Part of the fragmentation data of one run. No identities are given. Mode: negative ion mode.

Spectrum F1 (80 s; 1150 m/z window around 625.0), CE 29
Peak m/z: 77.0, 99.9, 115.9, 116.9, 136.9, 154.9, 155.0, 155.0, 159.9, 160.9, 176.9, 177.9, 178.9, 188.9, 196.9, 214.9, 218.9, 236.9, 274.9, 296.9
norm. int.: 27, 28, 28, 84, 43, 43, 47, 54, 100, 22, 18, 66, 48, 21, 94, 74, 50, 25, 95, 18

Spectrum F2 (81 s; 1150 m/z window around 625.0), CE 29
Peak m/z: 77.0, 99.9, 115.9, 116.9, 136.9, 154.9, 155.0, 159.9, 160.9, 176.9, 177.9, 178.9, 188.9, 196.9, 196.9, 214.9, 218.9, 236.9, 274.9, 296.9
norm. int.: 21, 33, 20, 75, 40, 47, 49, 100, 20, 17, 55, 46, 22, 58, 87, 71, 39, 17, 65, 17

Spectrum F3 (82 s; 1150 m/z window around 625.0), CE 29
Peak m/z: 77.0, 99.9, 115.9, 116.9, 136.9, 154.9, 155.0, 155.0, 159.9, 160.9, 176.9, 177.9, 178.9, 188.9, 196.9, 214.9, 218.9, 236.9, 236.9, 274.9
norm. int.: 23, 30, 32, 67, 56, 44, 63, 55, 87, 21, 23, 54, 45, 26, 100, 98, 54, 23, 23, 86

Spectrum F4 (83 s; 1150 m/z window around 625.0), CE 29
Peak m/z: 77.0, 99.9, 115.9, 116.9, 136.9, 154.9, 155.0, 159.9, 177.9, 178.9, 188.9, 196.9, 214.9, 218.9, 236.9, 274.9, 276.9, 296.9
norm. int.: 24, 32, 31, 63, 41, 49, 51, 83, 48, 53, 24, 100, 73, 36, 21, 74, 18, 17

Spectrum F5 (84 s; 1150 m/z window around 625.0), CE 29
Peak m/z: 77.0, 99.9, 115.9, 116.9, 136.9, 154.9, 155.0, 159.9, 177.9, 178.9, 188.9, 196.9, 214.9, 218.9, 236.9, 236.9, 274.9, 274.9, 276.9
norm. int.: 22, 29, 27, 56, 43, 40, 48, 72, 42, 50, 25, 100, 70, 50, 21, 23, 61, 62, 18

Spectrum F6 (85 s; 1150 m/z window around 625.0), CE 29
Peak m/z: 77.0, 99.9, 115.9, 116.9, 116.9, 136.9, 154.9, 155.0, 155.0, 159.9, 160.9, 177.9, 178.9, 188.9, 196.9, 196.9, 214.9, 218.9, 218.9, 236.9, 274.9, 668.2
norm. int.: 23, 31, 31, 67, 58, 49, 53, 45, 52, 90, 22, 58, 53, 28, 100, 88, 82, 40, 45, 24, 85, 24

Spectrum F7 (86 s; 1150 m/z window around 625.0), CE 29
Peak m/z: 77.0, 99.9, 115.9, 116.9, 136.9, 154.9, 155.0, 159.9, 160.9, 176.9, 177.9, 178.9, 188.9, 196.9, 196.9, 214.9, 218.9, 236.9, 274.9, 276.9, 296.9
norm. int.: 19, 41, 30, 74, 42, 37, 56, 92, 23, 20, 55, 47, 19, 29, 100, 81, 45, 23, 79, 20, 19

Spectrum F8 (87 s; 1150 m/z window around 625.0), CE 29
Peak m/z: 99.9, 115.9, 116.9, 136.9, 154.9, 155.0, 155.0, 159.9, 160.9, 160.9, 176.9, 177.9, 178.9, 188.9, 196.9, 214.9, 218.9, 236.9, 274.9, 276.9
norm. int.: 32, 27, 75, 35, 46, 45, 48, 93, 18, 17, 16, 63, 49, 17, 100, 74, 34, 20, 70, 15

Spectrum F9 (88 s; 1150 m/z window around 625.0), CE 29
Peak m/z: 77.0, 99.9, 115.9, 116.9, 137.0, 154.9, 155.0, 155.0, 159.9, 160.9, 176.9, 177.9, 178.9, 188.9, 196.9, 214.9, 218.9, 236.9, 274.9, 276.9, 296.9
norm. int.: 24, 33, 27, 75, 34, 33, 46, 58, 100, 21, 22, 58, 42, 20, 91, 73, 41, 22, 80, 17, 17

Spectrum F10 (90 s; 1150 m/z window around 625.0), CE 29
Peak m/z: 77.0, 99.9, 115.9, 116.9, 136.9, 155.0, 155.0, 159.9, 160.9, 176.9, 177.9, 178.9, 196.9, 214.9, 218.9, 236.9, 274.9
norm. int.: 19, 49, 24, 79, 35, 48, 36, 100, 21, 25, 63, 43, 84, 63, 40, 21, 66

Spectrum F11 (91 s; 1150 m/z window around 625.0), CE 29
Peak m/z: 77.0, 99.9, 115.9, 116.9, 136.9, 154.9, 155.0, 159.9, 160.9, 176.9, 177.9, 178.9, 196.9, 196.9, 214.9, 218.9, 236.9, 236.9, 274.9, 276.9
norm. int.: 17, 29, 25, 75, 39, 30, 40, 100, 20, 22, 68, 45, 83, 74, 65, 33, 17, 18, 69, 15

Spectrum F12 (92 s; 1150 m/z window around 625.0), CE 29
Peak m/z: 77.0, 99.9, 115.9, 116.9, 136.9, 155.0, 155.0, 159.9, 160.9, 176.9, 177.9, 178.9, 196.9, 214.9, 218.9, 274.9, 276.9
norm. int.: 22, 36, 29, 100, 34, 54, 48, 99, 24, 25, 63, 62, 95, 80, 46, 83, 24

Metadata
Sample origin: Mus musculus
Acquired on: Waters Xevo-G2-XS
Preparation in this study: Sorted 5x10^5 macrophages extracted with methanol, dried, reconstituted in water; UPLC BEH C18, ammonium hydroxide water/acetonitrile gradient; Xevo G2-XS QTof, negative mode; Progenesis QI.
Method: reversed phase C18, negative mode, Xevo G2-XS
Material: macrophages
Sample: cell type: peritoneal macropahge; chromatography: Reversed phase; Acquity BEH C8 (100 x 2.1mm, 1.7um); biological repeat: 2
Study: Multiomics Analyses Reveal the Central Role of Pentose Phosphate Pathway in Resident Thymic Macrophages to Cope with Efferocytosis-Associated Stress
